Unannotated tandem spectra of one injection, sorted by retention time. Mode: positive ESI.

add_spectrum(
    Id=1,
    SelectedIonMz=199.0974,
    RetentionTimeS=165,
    mzs=[93.0691,95.0863,97.9999,99.9780,101.0375,118.0295,122.1029,127.0900,127.1115,141.0937,143.0900,159.0278,166.0609,199.0951],
    intensities=[482,491,474,516,499,674,541,466,549,549,491,533,482,10000]
)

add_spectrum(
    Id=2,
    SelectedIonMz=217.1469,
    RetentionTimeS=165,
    mzs=[97.0990,116.0336,117.0391,119.0848,124.0082,130.9965,146.0452,173.0079,177.1076,187.0783,196.0857,199.0821,205.0931,217.1452],
    intensities=[2576,1316,1532,1333,2162,1316,1351,1351,1964,1279,4990,2108,5244,10000]
)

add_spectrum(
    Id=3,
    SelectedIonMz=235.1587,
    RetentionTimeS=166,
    mzs=[86.1003,97.1012,107.0873,125.0974,143.1082,159.0504,193.0596,196.0863,199.0535,205.0893,206.1036,217.1454,218.1505,224.0824],
    intensities=[1016,4834,2069,7749,10000,861,887,1915,887,1272,900,9561,1594,887]
)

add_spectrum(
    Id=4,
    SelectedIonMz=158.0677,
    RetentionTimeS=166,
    mzs=[83.0855,95.0856,111.0804,112.0856,113.0970,116.0186,121.0616,131.0046,137.0511,138.0553,138.9448,139.0782,141.0890,146.0640],
    intensities=[10000,2659,3491,1532,3535,1464,1509,2095,1464,1509,1509,3176,2117,2072]
)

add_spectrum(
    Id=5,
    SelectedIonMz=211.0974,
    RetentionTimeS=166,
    mzs=[99.0468,101.0597,107.0539,135.1495,139.0715,141.1020,151.1103,165.0503,170.0833,175.1102,179.8970,193.0811,193.1227,211.0959],
    intensities=[1013,2196,1387,1028,1059,1044,1604,2866,997,2678,1137,1823,3147,10000]
)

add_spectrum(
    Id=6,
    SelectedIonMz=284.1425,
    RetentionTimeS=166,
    mzs=[95.0873,153.0911,175.0268,181.0814,195.0794,196.0863,204.0823,205.0891,225.1192,237.0815,247.1302,249.1114,249.1484,265.1435],
    intensities=[3284,3174,4234,4599,7594,5766,10000,7626,3797,5000,3832,3321,5766,3541]
)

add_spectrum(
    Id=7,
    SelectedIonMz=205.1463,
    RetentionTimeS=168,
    mzs=[95.0867,97.0657,123.0796,141.0919,142.0958,145.0536,149.0526,159.1041,165.0904,187.1350,188.1376,190.0627,193.1094,205.1444],
    intensities=[728,3308,605,10000,1378,270,311,286,507,7563,712,274,282,1251]
)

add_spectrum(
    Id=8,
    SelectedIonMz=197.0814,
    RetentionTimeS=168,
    mzs=[95.0184,103.0418,123.0448,127.0743,139.0104,140.0438,146.0501,151.0419,153.0551,170.0574,174.0619,174.0855,179.1046,180.0305],
    intensities=[5754,6035,6225,6416,5942,8393,5942,5659,10000,6225,5376,6601,8393,7075]
)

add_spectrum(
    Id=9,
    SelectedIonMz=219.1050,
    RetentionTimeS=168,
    mzs=[95.0553,141.0689,143.0472,157.0640,159.0820,174.0676,175.0744,186.0675,188.0851,189.0915,190.0935,191.1108,201.0939,219.1025],
    intensities=[686,981,972,1250,1432,1666,1372,920,1024,2283,1137,1016,1666,10000]
)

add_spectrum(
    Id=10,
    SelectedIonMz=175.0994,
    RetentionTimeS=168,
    mzs=[95.0883,97.9920,111.0830,118.0403,122.0436,140.0378,141.0878,150.0139,154.0727,156.0976,157.0860,158.0945,163.0561,175.0965],
    intensities=[4390,3452,3669,3452,4604,4028,4460,4675,3958,4675,8203,3525,4893,10000]
)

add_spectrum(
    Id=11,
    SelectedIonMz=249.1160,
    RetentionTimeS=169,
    mzs=[93.0652,131.0932,141.0665,160.0862,167.1059,169.0725,185.1227,187.0748,202.0466,207.0618,213.1108,218.0784,228.0502,249.1126],
    intensities=[701,701,733,701,1013,1035,743,938,840,722,765,722,754,10000]
)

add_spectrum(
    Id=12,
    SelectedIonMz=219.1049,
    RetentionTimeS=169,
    mzs=[89.0244,137.0616,138.0641,141.0688,157.0714,158.0705,161.0571,173.0679,174.0668,175.0728,188.0846,189.0922,190.0968,219.1022],
    intensities=[1313,2666,1536,1313,1313,1313,1475,1555,1273,2000,1737,4443,1232,10000]
)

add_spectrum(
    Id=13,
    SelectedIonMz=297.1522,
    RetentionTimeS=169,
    mzs=[151.0393,161.0988,177.0918,181.0493,211.0745,225.0877,236.0841,241.0808,246.1019,249.0786,258.0847,267.0948,279.1405,295.1573],
    intensities=[3601,3462,3218,3740,9160,3496,3950,3357,4055,6855,6260,3462,10000,3601]
)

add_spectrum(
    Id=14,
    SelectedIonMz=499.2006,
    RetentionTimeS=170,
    mzs=[137.0595,151.0400,153.0169,169.0577,185.0802,186.0834,255.1212,267.1262,267.1565,281.1405,283.1552,343.1079,419.1534,499.1967],
    intensities=[1447,5020,2468,1560,1646,1646,1362,1631,1958,2681,2170,1646,1575,10000]
)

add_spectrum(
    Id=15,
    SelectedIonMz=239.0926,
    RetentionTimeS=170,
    mzs=[83.0496,99.0454,109.0639,121.0648,123.0635,165.0893,167.0650,169.0518,176.1046,180.0810,200.0570,218.0792,221.1170,239.0896],
    intensities=[594,1328,780,622,631,975,696,622,641,659,604,706,826,10000]
)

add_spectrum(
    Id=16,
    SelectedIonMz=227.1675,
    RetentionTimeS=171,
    mzs=[114.0941,116.0691,127.0719,139.1160,143.9577,150.0990,151.1119,173.0955,185.0785,191.1405,208.1370,209.1517,215.0586,216.0960],
    intensities=[7915,7195,5323,5107,7771,5251,7771,5035,8779,4747,6187,10000,4819,5467]
)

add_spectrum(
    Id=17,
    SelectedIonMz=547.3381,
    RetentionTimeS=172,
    mzs=[89.0592,133.0856,157.0861,177.1156,221.1367,221.1556,238.1433,293.1406,309.1855,321.1294,323.1543,332.1106,358.1338,504.3030],
    intensities=[5639,10000,2991,6491,3331,2819,3076,3545,3888,3973,3246,3417,3033,3545]
)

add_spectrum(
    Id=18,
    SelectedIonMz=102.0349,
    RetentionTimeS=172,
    mzs=[78.1104,78.9110,79.0180,80.0252,82.0208,82.9644,84.9594,86.0249,88.0229,88.0487,91.0294,97.0271,100.0318],
    intensities=[262,1124,9624,262,1255,393,1124,1255,10000,225,1947,3521,712]
)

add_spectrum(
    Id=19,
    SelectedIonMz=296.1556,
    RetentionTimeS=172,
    mzs=[95.9362,156.1085,161.0932,169.0488,211.0730,233.0832,235.0759,237.0287,256.0728,257.2513,259.1713,261.0779,261.1005,277.1568],
    intensities=[6391,6802,6492,6594,10000,6904,6492,8862,7316,7626,6802,6904,6391,7316]
)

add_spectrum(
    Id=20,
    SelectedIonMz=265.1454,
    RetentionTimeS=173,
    mzs=[79.0561,141.0664,160.1264,175.0557,185.0775,189.1246,205.0164,212.0689,213.0351,223.1300,230.0953,231.1380,257.0739,265.1417],
    intensities=[790,817,856,817,883,844,1014,870,856,1172,1002,896,896,10000]
)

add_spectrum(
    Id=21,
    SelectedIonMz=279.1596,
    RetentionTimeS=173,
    mzs=[104.0300,149.0573,180.0544,208.0940,219.0943,221.1397,223.0497,234.0610,235.1022,253.1197,257.1206,259.0881,263.1262,279.1581],
    intensities=[2864,2290,2900,2328,4121,2328,2328,2900,2328,2328,2367,2520,2825,10000]
)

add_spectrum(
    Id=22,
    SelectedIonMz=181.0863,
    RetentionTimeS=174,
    mzs=[80.0288,101.0234,120.0575,134.9460,137.0463,141.0593,149.0597,153.0541,158.0570,159.0453,159.1056,168.0544,173.0968,181.0824],
    intensities=[3042,3476,3092,3476,3285,3092,3042,8309,3526,3332,3235,3429,3042,10000]
)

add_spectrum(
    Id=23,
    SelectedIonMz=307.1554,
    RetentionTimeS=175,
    mzs=[133.0293,169.0458,181.0508,203.0860,219.0125,220.0695,238.0788,239.0195,264.0609,264.1031,266.0844,283.1515,287.1203,305.1797],
    intensities=[3186,6321,4827,3335,3384,7913,10000,3732,3534,3434,3732,3284,3284,4230]
)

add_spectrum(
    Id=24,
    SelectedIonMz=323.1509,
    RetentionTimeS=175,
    mzs=[120.0859,159.0002,168.0570,170.0235,181.0512,182.0566,243.0641,254.0768,263.0870,278.1172,280.1089,284.1335,287.1001,310.0889],
    intensities=[5000,4706,4853,4781,10000,7208,4928,4853,4706,4634,5000,5294,4928,4706]
)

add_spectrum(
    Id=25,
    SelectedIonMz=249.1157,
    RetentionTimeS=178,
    mzs=[131.0944,157.0625,159.0803,171.0813,173.0654,175.0737,187.0749,189.1309,205.1304,206.1035,221.1190,229.1123,240.0421,249.1142],
    intensities=[1205,977,977,1238,1091,977,1564,1221,1058,1042,1026,1271,961,10000]
)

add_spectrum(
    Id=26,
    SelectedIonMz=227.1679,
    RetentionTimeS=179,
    mzs=[99.0445,109.1022,123.0806,123.1196,127.0769,127.1133,149.1324,151.1110,167.1428,173.1340,186.9595,191.1420,209.1543,227.1656],
    intensities=[1432,7407,1442,1179,1199,8247,1331,2964,1472,1512,1210,2006,10000,8145]
)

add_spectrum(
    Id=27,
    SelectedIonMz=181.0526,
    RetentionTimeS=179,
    mzs=[91.0127,93.0652,96.0591,100.0496,113.9656,133.1005,140.9507,151.0708,153.0542,159.0682,159.9653,168.8552,169.0647,181.0513],
    intensities=[746,1077,734,781,757,734,687,1373,1989,840,734,769,900,10000]
)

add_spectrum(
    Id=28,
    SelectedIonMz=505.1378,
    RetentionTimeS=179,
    mzs=[133.1005,152.1174,189.0954,209.1546,232.0680,247.0957,257.1378,267.1594,279.0475,319.1078,364.1331,470.2551,503.1868,505.1332],
    intensities=[614,456,518,891,462,525,469,1960,449,538,449,469,849,10000]
)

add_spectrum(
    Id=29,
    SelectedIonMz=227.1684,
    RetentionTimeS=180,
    mzs=[109.1016,123.0807,124.0842,125.0985,127.1118,133.0999,135.0801,149.1336,151.1124,153.0934,191.1426,209.1543,210.1556,227.1646],
    intensities=[4060,2886,1142,1467,5034,1221,1213,1364,4917,1705,2832,10000,2268,8643]
)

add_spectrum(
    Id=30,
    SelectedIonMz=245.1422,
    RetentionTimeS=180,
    mzs=[93.0755,97.1015,107.0922,125.0962,138.1015,143.1081,171.1038,189.1094,197.1011,226.1546,227.1249,228.1335,235.1004,245.1390],
    intensities=[721,974,733,3115,790,1237,2957,939,870,745,848,733,767,10000]
)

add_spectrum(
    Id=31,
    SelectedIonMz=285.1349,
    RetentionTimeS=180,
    mzs=[107.0889,117.0541,124.0547,143.0828,208.1170,218.0754,221.0923,223.0943,227.0714,234.0640,245.0866,256.1367,273.0723,285.1317],
    intensities=[1008,902,947,917,1083,1008,1309,977,947,902,1098,963,933,10000]
)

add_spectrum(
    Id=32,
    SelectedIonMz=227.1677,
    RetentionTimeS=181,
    mzs=[85.0653,99.0408,99.0529,109.1026,121.0990,123.0786,125.0998,127.1126,145.9250,151.1129,167.1451,209.1537,210.1528,227.1662],
    intensities=[2469,1896,1913,4121,1617,1896,1582,6646,1548,2313,1461,10000,2905,5947]
)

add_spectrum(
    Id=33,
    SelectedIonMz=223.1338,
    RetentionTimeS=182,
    mzs=[105.0740,119.0870,135.1172,143.1091,159.0303,170.0703,180.0732,181.0600,191.0600,192.0516,204.1103,207.1363,209.1145,223.1324],
    intensities=[900,823,823,854,839,915,869,915,869,960,854,854,1036,10000]
)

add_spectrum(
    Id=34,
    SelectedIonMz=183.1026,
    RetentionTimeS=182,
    mzs=[99.0865,113.9677,116.9702,121.1022,123.1211,125.0948,141.9604,142.9781,151.0699,159.9704,160.0791,163.0736,165.0919,183.0999],
    intensities=[1700,1454,1432,1566,1521,1477,2192,1410,3132,1857,3154,1410,1677,10000]
)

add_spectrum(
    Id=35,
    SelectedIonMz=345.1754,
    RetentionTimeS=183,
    mzs=[131.0505,133.0665,137.0606,138.0631,147.0794,151.0759,163.0762,164.0792,181.0505,182.0530,189.0907,295.1347,296.1347,327.1616],
    intensities=[610,2323,10000,1127,1045,1260,4241,840,1289,632,804,2144,883,2942]
)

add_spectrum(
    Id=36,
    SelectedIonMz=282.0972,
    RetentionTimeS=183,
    mzs=[124.0481,135.0802,143.0829,151.0785,158.9994,181.1243,201.0691,235.1383,237.1250,251.1290,260.0695,263.1178,265.1444,275.2176],
    intensities=[7515,10000,5181,6203,7954,5620,4889,4961,5545,6276,5328,6715,7076,5692]
)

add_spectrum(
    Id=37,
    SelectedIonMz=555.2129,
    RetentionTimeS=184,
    mzs=[181.0498,182.0504,193.0858,253.1416,254.1532,285.1307,291.1239,293.1332,309.1691,325.1623,343.1015,452.1830,509.2318,553.2863],
    intensities=[10000,2551,1515,2148,1545,3184,2334,1469,2102,2211,2905,1545,1561,2566]
)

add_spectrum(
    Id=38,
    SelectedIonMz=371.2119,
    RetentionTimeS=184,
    mzs=[121.1022,133.1015,134.1054,137.0973,138.1010,149.1343,191.1441,192.1469,209.1552,210.1566,282.1311,369.2076,369.2218,369.2292],
    intensities=[1698,6001,1765,5752,1212,1440,10000,1613,9800,1727,1307,1365,1288,1193]
)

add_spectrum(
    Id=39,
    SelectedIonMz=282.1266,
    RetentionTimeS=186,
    mzs=[125.0978,140.0565,147.1126,180.0384,183.1045,227.0603,227.1292,228.1345,242.1155,245.0685,245.1358,245.1796,263.1273,282.1261],
    intensities=[2439,2717,2405,2510,3972,3589,10000,3276,2369,7524,7280,2405,2510,4111]
)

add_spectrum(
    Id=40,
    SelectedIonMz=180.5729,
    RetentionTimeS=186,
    mzs=[133.1073,134.9598,139.0409,146.0379,149.0136,150.1552,154.0553,159.0643,160.0383,160.0584,161.0646,163.1119,168.0441,169.0621],
    intensities=[4758,3547,4436,4194,5000,5083,3953,10000,4194,4033,5161,4436,5000,6128]
)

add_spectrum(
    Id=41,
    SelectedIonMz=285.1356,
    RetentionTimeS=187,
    mzs=[113.0219,128.0339,135.1239,139.0384,159.1054,193.0870,201.0896,214.1053,222.0966,226.1873,243.0762,248.1257,275.0785,277.1421],
    intensities=[7317,7317,8658,8539,9392,10000,8658,8658,8170,7805,7686,8050,7441,7686]
)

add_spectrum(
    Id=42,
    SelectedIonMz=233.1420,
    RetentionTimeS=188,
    mzs=[123.0812,133.1026,145.0641,151.0744,151.1146,159.0758,173.0606,179.1059,197.1189,203.0688,205.0913,215.1280,216.1310,217.0891],
    intensities=[4910,3406,1984,5293,4590,1724,2104,1864,10000,3247,1964,4429,2585,2465]
)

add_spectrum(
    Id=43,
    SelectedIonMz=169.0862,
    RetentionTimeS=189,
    mzs=[82.0749,109.1009,111.0419,121.0692,122.0347,125.0586,133.0620,134.0665,137.1512,141.0546,146.0571,151.0749,153.0983,169.0824],
    intensities=[1444,2202,2021,2491,2311,1986,1841,2130,1516,1841,2634,4873,2058,10000]
)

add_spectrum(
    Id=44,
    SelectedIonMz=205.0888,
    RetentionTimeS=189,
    mzs=[117.0699,145.0640,147.0594,159.0277,159.0829,169.0698,173.0602,175.0420,184.0851,190.0631,193.0456,195.1083,202.0816,205.0862],
    intensities=[4443,4700,2820,3503,3333,2820,4744,3076,3247,3418,2991,3120,3035,10000]
)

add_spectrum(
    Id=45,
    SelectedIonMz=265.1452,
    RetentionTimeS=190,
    mzs=[95.0902,139.1184,145.0657,173.0563,190.0611,192.0764,203.0708,205.0877,235.0922,237.1219,240.0237,246.0900,249.1109,265.1415],
    intensities=[388,352,530,821,352,352,673,1143,439,378,372,347,540,10000]
)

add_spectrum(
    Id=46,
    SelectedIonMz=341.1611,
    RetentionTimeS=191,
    mzs=[181.0565,181.0921,185.0775,195.1113,209.0857,227.1044,279.1638,317.1413,323.1914,325.0668,338.1002,339.1832,339.2182,341.1585],
    intensities=[2446,1383,1489,1893,2340,1702,2021,1447,2639,1447,1489,1744,1489,10000]
)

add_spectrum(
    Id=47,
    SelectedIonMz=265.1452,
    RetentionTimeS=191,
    mzs=[135.0823,145.0677,167.0718,173.0634,190.0616,191.0543,205.0883,206.0886,209.1197,219.1493,231.1398,237.0849,249.1416,265.1415],
    intensities=[496,481,620,699,1283,503,2507,1050,503,474,525,496,1108,10000]
)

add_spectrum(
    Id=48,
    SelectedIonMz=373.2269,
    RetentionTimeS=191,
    mzs=[121.0964,135.1164,147.0811,155.1093,172.0744,177.0546,179.0711,193.1617,211.1702,246.1079,260.0339,309.1082,350.0280,371.1751],
    intensities=[4111,4072,3123,2766,2847,2766,5376,6919,10000,2964,5020,3003,3833,3479]
)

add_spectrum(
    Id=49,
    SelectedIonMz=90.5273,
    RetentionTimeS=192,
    mzs=[79.0192,81.5205,88.0207,88.1439,88.1645,88.7016],
    intensities=[10000,1885,2869,1229,1803,984]
)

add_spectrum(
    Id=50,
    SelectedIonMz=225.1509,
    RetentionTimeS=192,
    mzs=[99.0847,123.0812,138.0990,147.1149,161.1024,165.1055,173.1413,179.0653,192.0486,201.0469,207.1389,209.1481,210.0547,225.1483],
    intensities=[1992,1370,1411,1702,1328,1681,1722,2303,1432,1577,5312,1556,1411,10000]
)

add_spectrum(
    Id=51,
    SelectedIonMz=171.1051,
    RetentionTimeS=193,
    mzs=[79.0527,81.0693,83.0856,93.0710,97.1020,97.1230,98.1055,107.0851,125.0971,126.0998,135.0831,143.1077,153.0918,171.1014],
    intensities=[476,730,1948,455,7666,455,820,1321,10000,1472,886,1837,1484,3262]
)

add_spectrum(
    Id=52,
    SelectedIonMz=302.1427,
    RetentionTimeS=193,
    mzs=[125.0956,170.0803,171.1012,189.1129,190.1145,208.0861,209.0503,217.0918,219.0947,227.0580,228.0692,245.0701,255.1816,263.0817],
    intensities=[2778,2029,5024,3455,2125,8262,3914,5581,2319,10000,2656,6689,1787,2849]
)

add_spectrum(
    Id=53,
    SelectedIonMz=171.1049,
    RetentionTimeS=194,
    mzs=[79.0539,83.0851,91.0525,97.1019,107.0845,108.0879,125.0969,126.0978,138.0522,153.0895,159.0662,168.0464,168.0718,171.1022],
    intensities=[1351,2354,1482,9106,2681,1482,10000,1307,1394,2876,1525,1569,1503,6514]
)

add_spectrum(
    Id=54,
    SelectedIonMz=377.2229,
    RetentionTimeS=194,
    mzs=[125.0975,157.1409,164.0841,171.1019,179.0302,179.0672,181.0517,189.1122,211.0960,225.0436,268.0894,271.1350,313.1380,375.1828],
    intensities=[2098,1702,1584,3940,1725,2424,2122,10000,1958,1609,1655,1702,1609,1958]
)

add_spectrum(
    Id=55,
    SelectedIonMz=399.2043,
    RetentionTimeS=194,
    mzs=[175.1120,181.0918,211.0928,212.0969,213.1006,245.0661,256.9938,259.0674,261.0472,265.0966,304.1429,305.1390,397.2142,399.2053],
    intensities=[1028,1152,10000,4268,1013,1028,1090,1339,1106,1044,1168,1121,2710,2274]
)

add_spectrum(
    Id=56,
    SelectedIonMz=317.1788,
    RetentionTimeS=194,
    mzs=[107.0493,108.0505,121.0625,133.0656,147.0807,151.0755,161.0964,167.0369,167.0675,187.1123,213.1017,224.0731,281.1549,299.1601],
    intensities=[10000,2163,1166,3755,2131,710,1050,1506,710,3416,785,742,1781,891]
)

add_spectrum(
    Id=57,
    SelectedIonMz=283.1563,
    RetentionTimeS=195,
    mzs=[107.0500,108.0610,148.0844,193.0924,198.0324,207.0930,212.0281,224.1029,244.0608,249.1472,251.0623,254.8226,261.0452,283.1541],
    intensities=[2942,1981,3467,2136,2136,2260,2043,2354,2198,2013,2198,2106,2971,10000]
)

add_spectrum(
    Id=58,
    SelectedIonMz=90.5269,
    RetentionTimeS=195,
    mzs=[78.5419,79.0169,88.0216],
    intensities=[2361,10000,7017]
)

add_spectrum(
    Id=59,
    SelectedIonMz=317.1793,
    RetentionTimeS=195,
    mzs=[107.0490,133.0663,163.1229,167.0323,176.1201,179.1075,187.1107,189.0896,220.1037,281.1541,282.1508,282.2073,296.0999,300.2251],
    intensities=[10000,1561,1141,2659,1292,1816,1487,1471,1952,1771,1201,1081,1156,1666]
)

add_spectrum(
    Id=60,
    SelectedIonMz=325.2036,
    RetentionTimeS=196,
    mzs=[153.0872,181.0838,227.1402,243.1042,253.0625,258.0822,259.0078,268.0960,273.0786,298.1089,307.1600,309.2258,323.1544,323.1861],
    intensities=[5305,5305,6003,5479,5479,9042,5391,5827,6089,5564,5564,9133,10000,6870]
)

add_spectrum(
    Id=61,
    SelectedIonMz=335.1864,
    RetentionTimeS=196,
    mzs=[91.0525,181.0490,183.0361,191.1395,199.0757,219.1051,248.9823,274.2012,277.1354,302.1117,308.0908,317.1691,333.1340,335.1828],
    intensities=[1124,1124,1238,1181,1200,1105,1086,1200,1219,1295,1124,1219,1390,10000]
)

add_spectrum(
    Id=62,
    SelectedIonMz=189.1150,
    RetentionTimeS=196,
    mzs=[84.9594,99.0768,119.0846,119.1042,125.0969,138.0359,139.0619,143.1087,145.0342,145.0726,153.0834,171.1037,179.0888,189.1138],
    intensities=[6113,4536,5093,4814,10000,7222,5186,5278,4629,4722,5928,6021,5649,5464]
)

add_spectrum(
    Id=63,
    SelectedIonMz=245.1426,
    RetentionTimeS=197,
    mzs=[107.0501,121.1015,135.1133,137.0208,145.1014,163.1115,173.0953,174.1016,181.1237,191.1050,209.1184,210.1204,227.1277,245.1398],
    intensities=[2615,2581,1617,880,1201,1177,1808,1189,2343,2937,10000,1997,6016,8027]
)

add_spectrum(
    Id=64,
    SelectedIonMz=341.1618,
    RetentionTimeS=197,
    mzs=[181.0494,183.0994,191.1508,207.0979,212.9947,275.1384,277.0399,292.0958,307.2012,319.1375,320.1327,331.1796,339.1768,341.1593],
    intensities=[2443,847,684,847,760,858,728,803,739,869,695,760,2507,10000]
)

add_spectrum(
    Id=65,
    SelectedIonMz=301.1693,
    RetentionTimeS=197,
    mzs=[111.0429,135.1168,137.0581,163.1141,165.1365,181.1239,185.0885,191.1034,209.1226,227.1255,245.1383,247.1428,249.1945,267.2044],
    intensities=[6789,7591,5372,10000,4814,7591,4938,6727,8644,9876,6603,5310,5124,5740]
)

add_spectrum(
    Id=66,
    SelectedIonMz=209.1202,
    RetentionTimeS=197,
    mzs=[106.0421,109.0690,111.0819,131.0535,136.1231,143.9948,145.1061,149.0626,161.0420,170.0811,173.0970,174.0934,191.0670,191.1104],
    intensities=[6355,5889,5889,7476,10000,10000,5702,7572,6729,5889,8133,5702,6452,9813]
)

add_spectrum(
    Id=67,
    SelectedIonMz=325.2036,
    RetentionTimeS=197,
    mzs=[85.0366,137.1029,150.0626,181.0504,273.1856,274.0666,280.0492,291.1591,291.1862,292.0516,305.1113,307.1609,318.1843,323.1788],
    intensities=[4207,5308,4344,10000,5377,4276,4481,4689,6754,4963,4550,6344,4276,5448]
)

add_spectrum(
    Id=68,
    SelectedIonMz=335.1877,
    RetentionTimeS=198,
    mzs=[107.0828,166.0584,167.0679,192.1078,213.0412,215.0385,215.0794,216.0700,235.9680,240.0886,257.1316,283.1594,288.1129,335.1852],
    intensities=[1714,1743,1714,1801,1714,2057,1886,2057,1743,1771,2229,2029,1743,10000]
)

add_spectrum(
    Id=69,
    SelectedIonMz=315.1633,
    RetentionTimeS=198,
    mzs=[105.0686,107.0497,108.0537,121.0638,133.0656,134.0695,149.0616,177.0912,178.0958,191.1080,279.1400,297.1504,298.1626,313.1649],
    intensities=[460,10000,711,498,5581,746,1287,1859,576,1797,502,2102,440,742]
)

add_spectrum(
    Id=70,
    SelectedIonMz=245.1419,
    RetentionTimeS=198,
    mzs=[95.0845,111.1156,121.1003,125.0618,139.1105,145.0994,163.1128,174.0356,191.1095,197.0733,205.1324,209.1205,227.1274,234.1403],
    intensities=[5219,5978,5056,5381,7775,4728,4947,4566,4891,3969,10000,6956,4512,3969]
)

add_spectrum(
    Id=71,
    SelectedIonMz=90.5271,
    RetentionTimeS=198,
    mzs=[79.0167,87.8565,88.0244,88.2955,88.3534,88.5200],
    intensities=[10000,2114,4878,2032,3416,5205]
)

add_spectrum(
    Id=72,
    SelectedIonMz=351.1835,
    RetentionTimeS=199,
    mzs=[85.0696,115.1072,155.0351,177.0548,251.1745,258.0786,267.0935,289.0687,311.1098,333.2118,341.1959,349.1584,349.2009,351.1798],
    intensities=[644,665,760,707,655,2164,1521,676,676,771,729,1342,2429,10000]
)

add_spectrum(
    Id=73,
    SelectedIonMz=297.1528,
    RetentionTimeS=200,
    mzs=[107.0476,114.0904,133.0653,139.1089,163.1144,183.0685,202.0935,211.0770,211.1276,237.0919,257.0750,261.1294,279.1334,280.1454],
    intensities=[5404,5803,10000,8603,5604,6071,5204,6670,8739,5667,6003,5068,8535,5871]
)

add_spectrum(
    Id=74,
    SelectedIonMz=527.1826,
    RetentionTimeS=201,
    mzs=[139.0761,153.0561,165.0913,181.0509,182.0542,185.0814,186.0845,199.0588,319.1552,325.0922,343.1027,344.1119,494.2666,525.2790],
    intensities=[306,338,367,10000,1185,3010,483,1254,442,556,1273,414,423,518]
)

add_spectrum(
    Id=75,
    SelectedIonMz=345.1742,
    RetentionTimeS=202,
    mzs=[107.0508,109.0232,131.0475,133.0660,151.0728,163.0750,181.0503,233.0819,253.1799,273.1389,280.8222,299.0894,307.1033,317.1058],
    intensities=[4558,4421,4421,6733,6528,5376,10000,5444,4150,7617,5376,4421,4490,4695]
)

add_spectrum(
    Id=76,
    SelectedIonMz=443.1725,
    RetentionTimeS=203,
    mzs=[93.0709,122.0347,123.0437,217.0714,233.0780,243.0764,251.1792,280.2420,283.0509,283.0911,422.2458,424.1455,433.1484,441.2446],
    intensities=[1209,1209,1152,1248,10000,1362,1305,1344,1324,1229,1171,1209,1305,2053]
)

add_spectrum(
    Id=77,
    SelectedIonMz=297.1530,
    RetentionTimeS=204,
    mzs=[131.0475,133.0672,151.1225,168.0648,211.0690,231.0958,237.0901,238.1039,247.0853,256.1081,261.1326,267.0898,277.1193,279.1371],
    intensities=[4395,10000,3889,3838,4292,3586,9346,3635,3940,3789,3535,6060,3940,8789]
)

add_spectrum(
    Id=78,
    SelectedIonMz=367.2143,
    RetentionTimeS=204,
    mzs=[233.1141,234.1942,249.1497,251.1239,252.1254,291.1587,293.1384,309.1635,311.1940,335.1827,349.1983,350.2172,365.1941,367.2123],
    intensities=[703,504,516,2935,647,1001,522,927,466,522,460,535,2444,10000]
)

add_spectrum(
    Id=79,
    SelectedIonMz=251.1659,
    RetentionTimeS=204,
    mzs=[97.0271,105.0720,111.0797,152.0095,165.0597,167.9694,172.0511,180.0839,209.1232,211.0386,218.9787,229.0708,235.1677,242.0723],
    intensities=[7340,6277,8404,9043,10000,7021,8404,7234,7340,7234,6809,8723,6383,6383]
)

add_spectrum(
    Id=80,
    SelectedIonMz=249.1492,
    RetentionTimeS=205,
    mzs=[125.0476,125.1010,129.0178,158.1106,163.0561,166.0558,167.0781,176.0789,180.1320,213.0963,228.0983,231.1594,245.1164,249.1483],
    intensities=[687,1439,676,731,698,620,631,653,720,797,720,698,665,10000]
)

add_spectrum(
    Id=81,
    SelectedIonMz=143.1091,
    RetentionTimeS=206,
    mzs=[79.0544,81.0702,83.0858,83.1023,85.0615,97.1024,102.9691,107.0857,122.0194,125.0977,126.1011,135.9931,140.0543,143.1068],
    intensities=[1501,1453,1647,1428,1768,4285,1356,4092,1162,10000,1381,1283,1187,7651]
)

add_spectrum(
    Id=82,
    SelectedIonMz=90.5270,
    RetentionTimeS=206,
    mzs=[79.0181,86.0154,88.0229,89.0207],
    intensities=[10000,6152,9399,3845]
)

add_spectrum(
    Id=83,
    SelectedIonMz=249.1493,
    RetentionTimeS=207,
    mzs=[121.0407,125.0986,151.0416,162.0562,163.0508,171.1203,172.9501,174.1247,192.1010,193.0538,213.0583,220.0606,227.0942,249.1457],
    intensities=[1240,1019,1121,1426,951,1002,1223,951,1121,1002,1155,1205,1902,10000]
)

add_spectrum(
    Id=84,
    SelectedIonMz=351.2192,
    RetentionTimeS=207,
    mzs=[152.0756,193.1091,201.1295,235.0939,236.0916,271.1418,277.1031,293.1363,310.1063,333.2054,344.1612,349.1699,349.1855,351.2143],
    intensities=[703,630,640,4578,612,721,1234,694,612,703,612,1243,1063,10000]
)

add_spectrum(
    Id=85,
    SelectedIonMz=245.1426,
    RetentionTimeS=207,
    mzs=[111.0456,111.0794,133.1096,149.0961,163.1169,181.1249,191.1081,201.0716,205.1304,209.1175,217.0742,226.1096,226.1485,227.1288],
    intensities=[5732,2343,2238,2238,2412,2588,3147,2273,7271,10000,2656,2517,3567,6606]
)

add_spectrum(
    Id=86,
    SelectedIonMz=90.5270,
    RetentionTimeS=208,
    mzs=[76.0938,79.0180,80.0982,88.0234,88.8780,89.0225],
    intensities=[208,6387,521,10000,1111,1945]
)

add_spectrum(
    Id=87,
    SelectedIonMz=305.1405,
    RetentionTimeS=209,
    mzs=[95.0902,99.0825,125.1010,149.1011,186.0644,195.1725,207.0304,213.0934,216.0962,238.0821,243.0797,245.1631,249.0957,305.1370],
    intensities=[837,661,804,749,705,760,683,782,727,694,804,793,705,10000]
)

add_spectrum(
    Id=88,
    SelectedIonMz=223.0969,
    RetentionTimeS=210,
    mzs=[107.0477,113.0559,137.0977,138.0711,139.0809,151.0540,163.0688,189.1337,191.0792,193.1038,203.0947,210.1000,211.1079,223.0981],
    intensities=[2164,2201,2201,2090,2313,3022,2164,2576,2239,2164,2537,2313,2388,10000]
)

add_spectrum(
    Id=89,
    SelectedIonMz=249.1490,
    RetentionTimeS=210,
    mzs=[165.0660,189.0538,191.1056,208.0654,208.0970,213.0817,215.1143,216.0955,217.0921,227.0835,228.0983,239.0789,241.0886,249.1460],
    intensities=[1000,1149,1000,1060,1134,895,1075,911,911,925,1179,1075,970,10000]
)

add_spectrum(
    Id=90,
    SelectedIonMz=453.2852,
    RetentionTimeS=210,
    mzs=[123.0845,177.0563,225.1174,236.0964,245.0665,284.0867,306.1540,309.1821,313.1667,318.0209,335.1572,370.7059,451.2672,453.2810],
    intensities=[1036,1110,1051,1007,1343,949,934,934,964,934,1387,1110,5693,10000]
)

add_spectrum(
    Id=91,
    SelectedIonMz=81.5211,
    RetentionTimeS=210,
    mzs=[79.0190],
    intensities=[10000]
)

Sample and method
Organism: Homo sapiens
Acquired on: maXis
Study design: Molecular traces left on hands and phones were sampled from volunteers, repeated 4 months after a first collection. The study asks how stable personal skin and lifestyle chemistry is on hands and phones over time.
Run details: material: phone surface swab; extract: ethanol-water (1:1); method: maXis Impact, ESI positive; time: 4 months after first collection (Time2)
Study: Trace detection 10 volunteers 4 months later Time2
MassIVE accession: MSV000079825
